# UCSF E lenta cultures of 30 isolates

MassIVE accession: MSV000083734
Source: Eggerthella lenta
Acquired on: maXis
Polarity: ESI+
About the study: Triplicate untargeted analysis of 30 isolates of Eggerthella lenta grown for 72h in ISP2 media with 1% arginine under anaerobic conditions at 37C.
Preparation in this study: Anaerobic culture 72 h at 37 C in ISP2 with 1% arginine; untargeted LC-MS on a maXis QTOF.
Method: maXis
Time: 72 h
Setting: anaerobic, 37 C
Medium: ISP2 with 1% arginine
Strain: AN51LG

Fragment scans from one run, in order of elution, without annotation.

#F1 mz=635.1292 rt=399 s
{635.1298, 100%},{123.0400, 8%},{123.0809, 8%},{115.0765, 6%},{633.4445, 6%},{181.0857, 5%},{237.1130, 5%},{351.1790, 5%},{345.1534, 5%},{505.2765, 5%},{571.4828, 5%},{305.1108, 5%},{235.0992, 4%},{80.9516, 4%}.

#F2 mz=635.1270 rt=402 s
{635.1268, 100%},{123.0419, 14%},{329.1479, 9%},{593.9092, 8%},{153.0493, 7%},{621.1645, 7%},{283.0574, 7%},{181.1193, 6%},{253.1304, 6%},{325.1576, 6%},{379.1347, 6%},{137.0589, 6%},{253.1116, 6%},{271.1118, 6%}.

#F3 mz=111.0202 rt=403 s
{97.0094, 100%},{88.0041, 74%},{78.9989, 36%},{106.0157, 33%},{87.0049, 32%},{98.0017, 24%},{96.0089, 19%},{89.0022, 12%},{109.0182, 11%},{79.9981, 10%},{100.0148, 8%},{101.0123, 8%},{102.9608, 5%},{97.9577, 5%}.

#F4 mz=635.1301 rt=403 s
{635.1284, 100%},{197.0803, 9%},{386.1884, 7%},{313.1754, 6%},{137.0963, 6%},{298.1111, 5%},{311.1532, 5%},{405.3358, 5%},{289.1464, 5%},{323.1520, 5%},{322.1973, 5%},{181.0855, 5%},{359.0561, 5%},{129.9532, 5%}.

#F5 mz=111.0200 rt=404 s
{88.0045, 100%},{97.0090, 71%},{106.0148, 35%},{89.0027, 28%},{100.0143, 26%},{78.9983, 20%},{107.0129, 14%},{92.9983, 13%},{98.0037, 10%},{77.9997, 9%},{109.0261, 9%},{84.9954, 6%},{99.0137, 5%},{91.0092, 5%}.

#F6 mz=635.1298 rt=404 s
{635.1299, 100%},{253.1046, 16%},{633.3483, 16%},{633.3204, 16%},{329.1595, 13%},{314.1949, 13%},{633.4219, 12%},{111.0819, 12%},{271.1199, 12%},{349.1710, 12%},{137.0622, 12%},{223.1015, 12%},{633.2875, 12%},{633.4523, 11%}.

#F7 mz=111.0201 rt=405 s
{97.0095, 100%},{88.0041, 49%},{78.9988, 34%},{100.0125, 30%},{89.0027, 28%},{98.0039, 22%},{87.0033, 16%},{106.0132, 16%},{101.0119, 11%},{96.0051, 11%},{79.9948, 9%},{77.9985, 7%},{93.0041, 7%},{83.9971, 6%}.

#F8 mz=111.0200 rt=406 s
{97.0096, 100%},{88.0040, 92%},{106.0151, 72%},{83.9962, 36%},{89.0022, 28%},{78.9988, 28%},{87.0068, 18%},{100.0138, 17%},{98.0069, 16%},{109.0158, 16%},{101.0114, 14%},{93.0035, 13%},{96.0048, 12%},{98.9617, 9%}.

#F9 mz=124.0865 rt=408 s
{124.0893, 100%},{116.9746, 21%},{84.9586, 19%},{107.0846, 12%}.

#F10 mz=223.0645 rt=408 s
{223.0658, 100%},{207.0324, 79%},{190.9992, 35%},{209.0114, 30%},{210.0076, 18%},{208.0346, 14%},{164.9840, 10%},{161.1417, 8%},{188.9951, 8%},{191.9882, 7%},{123.0804, 7%},{125.0597, 7%},{205.1022, 7%},{87.0420, 7%}.

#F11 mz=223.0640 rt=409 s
{223.0630, 100%},{207.0324, 80%},{209.0142, 47%},{191.0018, 38%},{208.0326, 23%},{162.9683, 10%},{208.9342, 9%},{165.9825, 8%},{214.0942, 8%},{192.0142, 8%},{161.0458, 7%},{165.1256, 7%},{196.9731, 7%},{129.1024, 6%}.

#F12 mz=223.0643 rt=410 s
{223.0658, 100%},{207.0321, 58%},{191.0019, 51%},{209.0116, 38%},{215.1424, 12%},{167.0338, 11%},{210.0123, 11%},{151.0328, 10%},{174.9896, 9%},{200.9694, 9%},{179.0676, 9%},{197.9769, 9%},{147.1217, 8%},{81.0697, 8%}.

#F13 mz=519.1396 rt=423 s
{299.0617, 100%},{149.0452, 46%},{415.0358, 35%},{281.0514, 32%},{167.0556, 27%},{300.0649, 27%},{344.9774, 25%},{147.0656, 21%},{266.9983, 15%},{326.9651, 15%},{283.0340, 15%},{248.9884, 14%},{239.0941, 14%},{301.0561, 14%}.

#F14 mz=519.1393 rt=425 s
{299.0623, 100%},{149.0453, 40%},{281.0509, 36%},{415.0367, 30%},{147.0658, 28%},{300.0636, 26%},{167.0563, 21%},{344.9767, 15%},{359.0301, 13%},{326.9669, 13%},{301.0612, 11%},{283.0307, 11%},{225.0416, 11%},{265.0205, 10%}.

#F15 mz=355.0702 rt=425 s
{285.0121, 100%},{287.0051, 41%},{268.9808, 32%},{91.0590, 29%},{353.1481, 25%},{230.1387, 21%},{250.9698, 18%},{267.0002, 17%},{123.0826, 16%},{97.0665, 15%},{99.0622, 14%},{111.0687, 14%},{153.1204, 14%},{159.0809, 14%}.

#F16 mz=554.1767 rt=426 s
{355.0709, 100%},{223.0636, 87%},{371.1023, 85%},{225.0451, 42%},{299.0613, 42%},{356.0724, 37%},{224.0669, 37%},{207.0320, 36%},{266.9983, 27%},{281.0526, 27%},{372.1018, 26%},{285.0117, 22%},{209.0090, 15%},{357.0681, 15%}.

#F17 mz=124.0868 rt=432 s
{124.0852, 100%},{115.9618, 21%},{84.0433, 17%},{95.0869, 10%},{81.0671, 9%},{117.9444, 8%},{98.9581, 6%},{82.9278, 5%}.

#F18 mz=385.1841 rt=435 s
{223.0685, 100%},{385.1817, 58%},{299.0583, 56%},{123.0421, 50%},{225.0455, 48%},{164.0823, 38%},{207.0308, 38%},{151.0227, 37%},{338.3440, 37%},{196.0718, 34%},{136.0473, 33%},{113.0593, 30%},{383.2086, 29%},{183.0612, 28%}.

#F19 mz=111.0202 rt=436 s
{88.0039, 100%},{97.0089, 87%},{106.0156, 40%},{78.9984, 36%},{98.0042, 25%},{100.0145, 19%},{109.0184, 18%},{89.0028, 15%},{83.9958, 9%},{87.0044, 7%},{79.9971, 7%},{93.9978, 4%},{101.0106, 4%},{98.9970, 3%}.

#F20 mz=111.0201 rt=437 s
{97.0098, 100%},{88.0039, 97%},{106.0142, 42%},{98.0025, 34%},{100.0129, 30%},{89.0023, 22%},{78.9995, 21%},{109.0160, 14%},{93.0026, 14%},{79.9974, 12%},{101.0109, 10%},{83.9964, 7%},{87.0033, 7%},{91.0074, 6%}.

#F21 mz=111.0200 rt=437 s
{97.0091, 100%},{88.0038, 77%},{78.9985, 34%},{106.0147, 33%},{100.0122, 16%},{101.0117, 16%},{109.0198, 9%},{89.0021, 9%},{107.0131, 9%},{98.0031, 6%},{96.0095, 6%},{93.0010, 4%},{93.0682, 4%},{79.0227, 4%}.

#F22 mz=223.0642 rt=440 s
{223.0639, 100%},{207.0330, 99%},{209.0115, 65%},{191.0002, 55%},{189.0242, 32%},{208.0391, 32%},{200.9709, 27%},{182.9719, 24%},{149.1313, 17%},{183.0970, 17%},{151.0267, 16%},{171.0399, 14%},{137.0988, 13%},{177.0848, 11%}.

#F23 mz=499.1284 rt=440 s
{499.1307, 100%},{123.0417, 8%},{431.0861, 7%},{225.0615, 5%},{497.2782, 5%},{361.0248, 5%},{269.1367, 4%},{122.0699, 4%},{227.0406, 3%},{226.0549, 3%},{295.1585, 3%},{281.1541, 3%},{140.0718, 3%},{497.2440, 3%}.

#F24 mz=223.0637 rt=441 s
{207.0347, 100%},{223.0617, 77%},{191.0020, 49%},{209.0139, 34%},{208.0344, 29%},{182.9590, 28%},{200.9731, 20%},{154.0536, 16%},{138.0900, 16%},{210.0156, 16%},{105.0336, 15%},{148.9680, 15%},{192.9932, 13%},{165.1191, 12%}.

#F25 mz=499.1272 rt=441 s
{499.1317, 100%},{209.0813, 29%},{137.0583, 25%},{123.0424, 25%},{181.0865, 18%},{381.1956, 15%},{497.2380, 12%},{431.0916, 12%},{209.1199, 12%},{225.0679, 11%},{123.1076, 11%},{436.1282, 11%},{268.1278, 10%},{175.1092, 9%}.

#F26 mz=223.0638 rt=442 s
{207.0325, 100%},{191.0020, 91%},{223.0626, 84%},{209.0139, 74%},{208.0320, 36%},{182.9615, 35%},{198.9760, 25%},{130.9452, 25%},{127.1118, 20%},{200.9733, 18%},{88.0413, 14%},{157.0816, 14%},{192.0144, 14%},{149.0531, 13%}.

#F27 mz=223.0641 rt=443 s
{207.0318, 100%},{223.0646, 68%},{191.0022, 67%},{209.0093, 27%},{208.0354, 21%},{115.9651, 18%},{189.9521, 15%},{97.0670, 14%},{182.9641, 14%},{176.0893, 13%},{142.9403, 11%},{197.1244, 11%},{192.0055, 10%},{210.0151, 10%}.

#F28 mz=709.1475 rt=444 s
{709.1478, 100%},{123.0412, 11%},{329.1550, 8%},{164.0804, 6%},{707.3758, 6%},{401.1740, 5%},{429.0836, 5%},{297.0828, 5%},{223.0940, 5%},{341.1630, 4%},{197.0815, 4%},{323.1435, 4%},{374.3262, 4%},{165.0555, 4%}.

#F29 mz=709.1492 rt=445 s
{709.1433, 100%},{197.0793, 11%},{699.5081, 7%},{707.3469, 7%},{277.1471, 7%},{367.1669, 7%},{111.0430, 7%},{580.0117, 7%},{377.2033, 7%},{707.5215, 7%},{211.0983, 6%},{275.1220, 6%},{107.0834, 6%},{123.0427, 6%}.

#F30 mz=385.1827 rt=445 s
{385.1836, 100%},{225.0415, 73%},{207.0338, 59%},{123.0438, 53%},{223.0657, 50%},{191.0034, 49%},{137.0585, 44%},{383.1776, 38%},{123.0808, 36%},{255.1256, 31%},{299.0616, 28%},{383.2072, 27%},{157.1240, 19%},{99.0439, 17%}.

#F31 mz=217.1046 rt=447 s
{217.1031, 100%},{116.0798, 17%},{111.0322, 12%},{133.9320, 12%},{159.0346, 10%},{135.9267, 8%}.

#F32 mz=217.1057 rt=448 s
{217.1065, 100%},{92.9036, 23%},{107.0836, 19%},{162.0690, 13%},{196.0015, 12%},{140.9976, 11%},{168.9783, 10%},{137.0925, 8%}.

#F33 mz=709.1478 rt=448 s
{709.1475, 100%},{181.0906, 10%},{121.0616, 8%},{707.3410, 8%},{211.0984, 7%},{209.0802, 7%},{389.2191, 7%},{395.1733, 7%},{183.0627, 6%},{193.0813, 6%},{237.1095, 5%},{186.0746, 5%},{295.1609, 5%},{705.3721, 5%}.

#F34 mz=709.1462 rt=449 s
{709.1470, 100%},{123.0404, 5%},{431.0862, 4%},{237.1111, 4%},{123.1155, 4%},{137.0576, 4%},{705.4838, 4%},{207.0323, 4%},{147.0630, 3%},{195.1000, 3%},{655.3541, 3%},{403.1971, 3%},{197.0763, 3%},{284.8183, 3%}.

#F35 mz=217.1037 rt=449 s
{163.0480, 100%},{199.1010, 96%},{214.0882, 92%},{141.0292, 58%},{176.1038, 54%},{161.0942, 50%},{115.0536, 46%},{117.0522, 42%}.

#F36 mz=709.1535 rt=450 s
{709.1487, 100%},{197.0774, 23%},{137.0962, 21%},{181.0850, 16%},{254.1080, 14%},{707.5012, 14%},{123.0431, 13%},{333.2661, 13%},{165.0495, 13%},{233.0346, 12%},{255.1228, 11%},{445.3637, 11%},{305.1086, 11%},{183.0676, 10%}.

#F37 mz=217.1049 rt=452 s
{217.1084, 100%},{147.0933, 10%},{162.1364, 9%},{123.0802, 9%},{124.0879, 9%},{133.9370, 7%},{123.0219, 7%},{86.0317, 6%},{115.0736, 5%}.

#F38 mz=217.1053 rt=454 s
{217.1054, 100%},{133.9316, 16%},{86.0964, 12%},{95.0839, 10%},{158.0863, 9%},{153.9344, 9%},{79.0535, 8%},{213.0412, 8%},{188.0044, 8%},{130.0608, 8%},{158.9838, 7%},{123.0814, 6%}.

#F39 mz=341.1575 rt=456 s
{341.1536, 100%},{209.0808, 35%},{137.0553, 25%},{179.1085, 20%},{197.1184, 20%},{83.0880, 19%},{139.0734, 19%},{177.1626, 19%},{197.0718, 18%},{81.0708, 18%},{252.1248, 18%},{164.0787, 15%},{134.0773, 15%},{167.1097, 15%}.

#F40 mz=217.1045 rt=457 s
{217.1055, 100%},{133.9297, 18%},{129.1074, 11%},{113.0620, 10%},{140.9880, 9%},{130.9799, 9%},{155.1052, 8%},{111.0807, 8%},{115.9662, 7%},{203.0248, 4%}.

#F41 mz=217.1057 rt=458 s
{217.1070, 100%},{86.0321, 11%},{97.0990, 11%},{133.9295, 10%},{135.9315, 10%},{124.0804, 9%},{198.1231, 9%},{215.2173, 8%},{132.1052, 7%}.

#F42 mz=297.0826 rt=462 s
{295.1495, 100%},{295.1153, 75%},{281.0447, 66%},{248.9903, 61%},{267.0041, 54%},{177.0890, 52%},{265.0219, 44%},{225.0425, 41%},{283.0321, 39%},{282.0482, 39%},{221.1229, 37%},{279.2295, 37%},{237.1481, 35%},{263.9012, 33%}.

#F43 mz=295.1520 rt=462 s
{295.1511, 100%},{107.0879, 60%},{179.0693, 55%},{293.1731, 53%},{163.0745, 34%},{237.1109, 34%},{293.1368, 32%},{209.0135, 31%},{283.0248, 31%},{178.9989, 28%},{281.0547, 28%},{123.0393, 26%},{123.0760, 25%},{85.0655, 24%}.

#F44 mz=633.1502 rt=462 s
{633.1515, 100%},{373.1019, 4%},{372.1030, 4%},{371.1039, 3%},{225.0474, 3%},{223.0608, 3%},{355.0667, 3%},{268.0016, 3%},{207.0331, 2%},{357.0692, 2%},{267.0030, 2%},{209.0313, 2%},{297.0838, 2%},{226.0450, 2%}.

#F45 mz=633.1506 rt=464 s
{633.1508, 100%},{357.0672, 4%},{373.0994, 4%},{223.0648, 3%},{225.0449, 3%},{355.0690, 3%},{299.0642, 2%},{371.1023, 2%},{301.0608, 2%},{207.0321, 2%},{224.0636, 2%},{287.0082, 2%},{266.9995, 2%},{283.0496, 1%}.

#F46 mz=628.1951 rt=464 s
{371.1033, 100%},{355.0713, 93%},{225.0430, 74%},{223.0638, 60%},{299.0615, 56%},{267.0004, 50%},{207.0330, 45%},{285.0103, 40%},{281.0526, 39%},{372.1053, 34%},{356.0702, 29%},{297.0832, 24%},{191.0009, 23%},{429.0873, 18%}.

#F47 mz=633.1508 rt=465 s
{633.1511, 100%},{373.1025, 5%},{357.0732, 4%},{355.0727, 2%},{301.0633, 2%},{224.0670, 2%},{374.1006, 2%},{209.0113, 2%},{225.0587, 2%},{181.0850, 2%},{223.0641, 2%},{371.1005, 2%},{299.0738, 2%},{268.9993, 1%}.

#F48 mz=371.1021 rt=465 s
{355.0714, 100%},{285.0100, 60%},{267.0024, 33%},{299.0624, 29%},{268.9826, 23%},{123.0439, 19%},{357.0688, 18%},{91.0580, 17%},{178.9663, 17%},{356.0708, 16%},{149.0438, 15%},{287.0096, 14%},{281.0526, 14%},{250.9656, 12%}.

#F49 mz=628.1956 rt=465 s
{355.0677, 100%},{225.0433, 91%},{371.1082, 80%},{299.0658, 72%},{207.0321, 72%},{223.0635, 64%},{356.0675, 52%},{285.0097, 50%},{372.1050, 47%},{266.9995, 41%},{429.0890, 35%},{373.0910, 29%},{283.0303, 24%},{359.0259, 18%}.

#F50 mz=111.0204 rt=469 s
{97.0093, 100%},{88.0045, 52%},{98.0075, 30%},{100.0134, 17%},{106.0144, 16%},{83.9974, 13%},{78.9983, 12%},{93.0015, 8%},{89.0033, 7%},{107.0131, 6%},{109.0150, 6%},{79.9955, 4%},{93.9974, 3%},{101.0115, 3%}.

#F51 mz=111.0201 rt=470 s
{97.0096, 100%},{88.0037, 91%},{78.9988, 36%},{89.0020, 26%},{106.0152, 20%},{98.0062, 19%},{100.0144, 11%},{107.0120, 8%},{98.9987, 7%},{93.0023, 6%},{109.0154, 5%},{80.9956, 3%},{84.9457, 3%},{80.0025, 3%}.

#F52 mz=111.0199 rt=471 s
{97.0088, 100%},{88.0035, 64%},{106.0147, 32%},{98.0049, 29%},{78.9987, 27%},{89.0026, 19%},{109.0186, 11%},{83.9946, 7%},{101.0118, 7%},{100.0132, 7%},{79.9981, 5%},{90.0009, 4%},{99.0088, 3%},{93.9960, 3%}.

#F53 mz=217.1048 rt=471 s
{217.1059, 100%},{113.0955, 11%},{122.1029, 10%},{117.0697, 9%},{153.0370, 9%},{154.0745, 9%},{95.0833, 8%},{175.1256, 8%},{115.0706, 8%},{159.1235, 8%},{200.1239, 8%},{75.9362, 7%},{133.0962, 7%},{133.9273, 6%}.

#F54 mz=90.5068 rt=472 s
{88.0041, 100%},{88.5024, 27%},{78.9986, 21%},{89.0039, 16%}.

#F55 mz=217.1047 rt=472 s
{217.1063, 100%},{133.9306, 14%},{185.0149, 11%},{153.9366, 9%},{123.0804, 8%},{169.9635, 7%},{181.1140, 7%},{182.1261, 7%},{124.0882, 7%},{135.9228, 5%}.

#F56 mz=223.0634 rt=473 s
{223.0664, 100%},{209.0079, 61%},{207.0309, 55%},{191.0015, 45%},{208.0320, 45%},{200.9686, 28%},{155.9723, 24%},{165.0963, 24%},{180.9603, 18%},{154.9608, 16%},{205.1206, 16%},{95.0488, 15%},{118.9989, 15%},{123.0801, 15%}.

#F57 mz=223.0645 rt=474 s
{223.0620, 100%},{207.0358, 94%},{191.0016, 71%},{209.0105, 62%},{138.9721, 34%},{169.9550, 23%},{208.0364, 23%},{214.0415, 22%},{203.0045, 21%},{136.0801, 20%},{156.9846, 19%},{155.9748, 18%},{109.0526, 18%},{166.0914, 18%}.

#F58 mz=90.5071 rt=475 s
{88.0030, 100%},{77.9994, 49%},{87.0043, 38%},{79.0006, 20%}.

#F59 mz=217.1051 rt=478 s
{217.1036, 100%},{201.1017, 13%},{133.0148, 13%},{213.0361, 10%},{125.0982, 9%},{189.9775, 7%},{133.9310, 6%},{120.0784, 5%}.

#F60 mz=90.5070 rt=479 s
{88.0046, 100%},{88.5044, 15%},{77.5000, 13%}.

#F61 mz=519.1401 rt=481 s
{299.0650, 100%},{281.0509, 38%},{415.0390, 38%},{149.0456, 33%},{167.0560, 27%},{147.0652, 26%},{300.0626, 25%},{344.9769, 24%},{301.0618, 17%},{265.0208, 13%},{282.0530, 13%},{359.0327, 13%},{239.0976, 11%},{326.9672, 11%}.

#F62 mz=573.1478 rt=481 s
{573.1473, 100%},{239.0790, 6%},{225.0429, 6%},{137.1295, 5%},{268.9966, 5%},{283.0497, 5%},{165.0535, 4%},{238.0802, 4%},{417.0371, 4%},{282.0476, 4%},{137.0601, 4%},{571.4839, 4%},{181.0514, 4%},{301.0627, 4%}.

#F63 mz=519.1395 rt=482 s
{299.0615, 100%},{300.0630, 30%},{281.0521, 30%},{149.0456, 30%},{147.0661, 25%},{415.0348, 25%},{167.0550, 22%},{344.9797, 16%},{416.0366, 15%},{326.9667, 15%},{265.0212, 10%},{239.0940, 10%},{517.4241, 9%},{359.0317, 9%}.

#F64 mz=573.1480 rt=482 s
{573.1491, 100%},{357.0694, 13%},{223.0639, 12%},{225.0682, 12%},{197.0799, 12%},{329.1601, 12%},{369.1875, 11%},{267.0011, 10%},{253.1426, 10%},{381.1819, 10%},{269.0020, 10%},{249.1176, 9%},{441.2025, 9%},{137.0549, 9%}.

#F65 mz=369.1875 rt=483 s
{367.1792, 100%},{237.1125, 76%},{123.0430, 59%},{369.1929, 57%},{123.0799, 52%},{137.0586, 45%},{355.0666, 38%},{114.9578, 35%},{111.0439, 33%},{137.0943, 29%},{311.1867, 25%},{209.0809, 23%},{285.0074, 23%},{293.1270, 23%}.

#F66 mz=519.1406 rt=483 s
{299.0581, 100%},{109.1004, 52%},{517.2720, 51%},{415.0371, 40%},{517.4308, 34%},{517.3563, 32%},{253.1026, 28%},{149.0367, 28%},{239.1636, 25%},{121.1005, 24%},{265.0255, 23%},{229.0768, 21%},{344.9753, 21%},{140.9659, 20%}.

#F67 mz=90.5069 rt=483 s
{88.0031, 100%},{78.9995, 15%},{87.0042, 11%},{79.1927, 7%},{79.1634, 6%},{79.1471, 3%}.

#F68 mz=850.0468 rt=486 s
{808.0052, 100%},{809.0095, 16%},{295.1517, 13%},{123.0415, 11%},{850.0552, 11%},{847.4395, 10%},{675.9869, 9%},{809.0746, 9%},{299.9214, 8%},{655.9750, 8%},{299.1127, 8%},{563.9697, 8%},{419.1939, 8%},{451.9463, 8%}.

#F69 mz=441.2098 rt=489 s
{123.0407, 100%},{439.2286, 45%},{237.1131, 44%},{251.1229, 44%},{441.2059, 32%},{177.0921, 30%},{137.0583, 29%},{311.1470, 29%},{223.0953, 23%},{197.0771, 22%},{164.0811, 18%},{183.0703, 18%},{279.1205, 17%},{269.1419, 16%}.

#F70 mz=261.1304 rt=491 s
{261.1316, 100%},{149.0977, 18%},{223.0658, 15%},{215.9047, 12%},{210.8889, 12%},{215.8815, 12%},{136.0729, 11%},{134.9889, 10%},{190.0733, 10%},{238.0283, 10%},{95.0839, 10%},{155.9922, 10%},{171.9948, 8%},{214.0543, 7%}.

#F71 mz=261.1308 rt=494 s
{261.1308, 100%},{199.0368, 23%},{190.0107, 12%},{93.0720, 12%},{109.0639, 12%},{85.0389, 10%},{123.1145, 9%},{129.0882, 9%},{206.8602, 8%},{149.0882, 7%},{223.0768, 6%}.

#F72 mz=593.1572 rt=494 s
{418.9980, 100%},{149.0446, 97%},{239.0950, 87%},{147.0655, 77%},{167.0560, 71%},{299.0650, 68%},{355.0692, 63%},{400.9842, 57%},{221.0851, 51%},{310.3098, 36%},{267.0038, 36%},{402.9653, 35%},{415.0383, 31%},{344.9801, 28%}.

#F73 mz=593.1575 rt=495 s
{149.0454, 100%},{239.0965, 65%},{355.0692, 61%},{418.9949, 53%},{310.3109, 49%},{167.0545, 48%},{147.0667, 47%},{281.0529, 40%},{400.9903, 38%},{299.0665, 31%},{415.0374, 31%},{221.0866, 28%},{344.9722, 24%},{419.9901, 24%}.

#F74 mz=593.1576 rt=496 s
{310.3091, 100%},{239.0956, 97%},{149.0454, 86%},{147.0665, 84%},{327.3386, 77%},{415.0347, 74%},{299.0652, 65%},{167.0551, 58%},{326.9662, 48%},{221.0845, 44%},{311.3122, 42%},{309.3227, 41%},{418.9983, 38%},{355.0694, 37%}.

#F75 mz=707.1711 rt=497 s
{707.1685, 100%},{373.1119, 5%},{223.0679, 4%},{356.0689, 3%},{329.1554, 3%},{361.0229, 3%},{225.0488, 3%},{297.0917, 3%},{227.0400, 3%},{224.0703, 2%},{298.0908, 2%},{181.0808, 2%},{374.1104, 2%},{403.1945, 2%}.

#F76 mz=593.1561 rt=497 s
{310.3109, 100%},{239.0944, 31%},{149.0425, 26%},{355.0726, 20%},{418.9946, 19%},{327.3394, 18%},{123.0413, 18%},{489.0608, 17%},{401.0014, 15%},{147.0627, 15%},{415.0436, 15%},{309.3299, 14%},{591.2863, 14%},{299.0721, 13%}.

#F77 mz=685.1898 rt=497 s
{355.0713, 100%},{223.0656, 78%},{371.1016, 74%},{225.0451, 66%},{266.9996, 62%},{207.0340, 60%},{429.0875, 54%},{149.0444, 46%},{285.0123, 45%},{299.0648, 44%},{359.0284, 38%},{445.1203, 35%},{147.0654, 30%},{281.0523, 29%}.

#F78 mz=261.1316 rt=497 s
{261.1291, 100%},{245.1944, 14%},{243.0841, 13%},{221.0307, 11%},{113.0937, 10%},{205.1565, 10%},{154.0402, 10%},{192.9997, 10%},{143.1079, 10%},{254.9642, 8%},{189.0903, 8%},{173.0921, 7%},{101.0606, 6%},{159.1279, 6%}.

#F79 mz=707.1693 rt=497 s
{707.1704, 100%},{357.0695, 3%},{371.1017, 3%},{372.1025, 3%},{373.1022, 3%},{431.0873, 3%},{299.0648, 2%},{223.0622, 2%},{225.0519, 2%},{355.0743, 2%},{356.0706, 2%},{447.1248, 2%},{301.0627, 2%},{374.1011, 2%}.

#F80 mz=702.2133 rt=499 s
{371.1018, 100%},{355.0693, 56%},{266.9996, 44%},{207.0337, 44%},{429.0931, 43%},{299.0595, 41%},{223.0647, 40%},{225.0424, 40%},{281.0493, 35%},{285.0076, 32%},{372.1044, 23%},{137.0579, 22%},{297.0839, 22%},{445.1195, 21%}.

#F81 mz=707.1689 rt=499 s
{707.1669, 100%},{705.3821, 21%},{431.0843, 16%},{271.1173, 15%},{137.0577, 14%},{183.0662, 13%},{107.0889, 13%},{367.2154, 11%},{345.1812, 11%},{538.2261, 11%},{267.9983, 10%},{353.1289, 10%},{429.0773, 10%},{237.1172, 10%}.

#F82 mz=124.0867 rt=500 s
{124.0865, 100%},{116.9718, 14%}.

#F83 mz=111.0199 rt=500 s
{97.0088, 100%},{88.0041, 86%},{78.9980, 42%},{106.0142, 24%},{89.0011, 17%},{98.0091, 11%},{93.0018, 10%},{109.0191, 9%},{107.0116, 9%},{100.0134, 8%},{79.9988, 7%},{98.9979, 6%},{101.0096, 6%},{87.0044, 3%}.

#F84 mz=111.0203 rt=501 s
{88.0046, 100%},{97.0096, 61%},{78.9987, 37%},{98.0030, 13%},{106.0147, 13%},{89.0018, 10%},{83.9961, 9%},{101.0116, 9%},{111.0195, 5%},{83.0634, 4%},{107.0123, 4%},{79.9944, 4%},{109.0190, 3%},{98.9971, 3%}.

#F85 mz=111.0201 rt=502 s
{88.0037, 100%},{97.0098, 77%},{78.9987, 53%},{98.0059, 44%},{106.0148, 39%},{89.0002, 37%},{100.0119, 30%},{83.9976, 14%},{79.9948, 10%},{107.0132, 7%},{93.0005, 7%},{88.0619, 6%},{75.1037, 5%},{111.0195, 5%}.

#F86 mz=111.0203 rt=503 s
{88.0042, 100%},{97.0092, 72%},{78.9990, 41%},{106.0158, 33%},{98.0048, 27%},{109.0200, 20%},{100.0112, 19%},{107.0122, 18%},{83.9972, 15%},{89.0036, 15%},{79.9961, 9%},{93.0020, 8%},{92.0108, 6%},{98.9978, 6%}.

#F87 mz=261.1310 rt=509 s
{261.1308, 100%},{235.8962, 8%},{177.1128, 8%},{155.1181, 7%},{97.0680, 7%},{111.0801, 7%},{185.0318, 7%},{155.0602, 6%},{197.1563, 6%},{148.0732, 5%},{150.0684, 5%},{132.0064, 4%}.

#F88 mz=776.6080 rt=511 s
{311.2954, 100%},{776.6048, 45%},{312.2994, 20%},{693.9961, 10%},{123.0427, 7%},{510.3470, 6%},{773.3914, 5%},{736.0385, 4%},{313.3026, 4%},{419.2005, 4%},{83.0831, 3%},{360.1660, 3%},{774.7044, 3%},{157.0852, 3%}.

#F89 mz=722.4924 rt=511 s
{685.4328, 100%},{663.4597, 56%},{495.2622, 50%},{439.2023, 40%},{327.0799, 36%},{664.4539, 25%},{383.1434, 23%},{607.3942, 23%},{686.4357, 20%},{251.0470, 17%},{496.2690, 16%},{551.3289, 13%},{719.3607, 8%},{497.2745, 8%}.

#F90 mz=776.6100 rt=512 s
{311.2960, 100%},{776.6094, 72%},{312.2994, 19%},{123.0410, 15%},{693.9894, 6%},{181.0852, 4%},{695.0019, 3%},{137.0547, 3%},{313.1652, 3%},{101.0580, 3%},{773.6005, 3%},{173.0940, 3%},{423.1947, 3%},{177.1639, 3%}.

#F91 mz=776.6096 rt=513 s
{311.2953, 100%},{776.6069, 39%},{312.2967, 21%},{693.9979, 6%},{137.0600, 5%},{197.0790, 5%},{209.0769, 4%},{773.3627, 4%},{153.0520, 3%},{255.1219, 3%},{179.1139, 3%},{179.1006, 3%},{228.9125, 3%},{457.2228, 3%}.
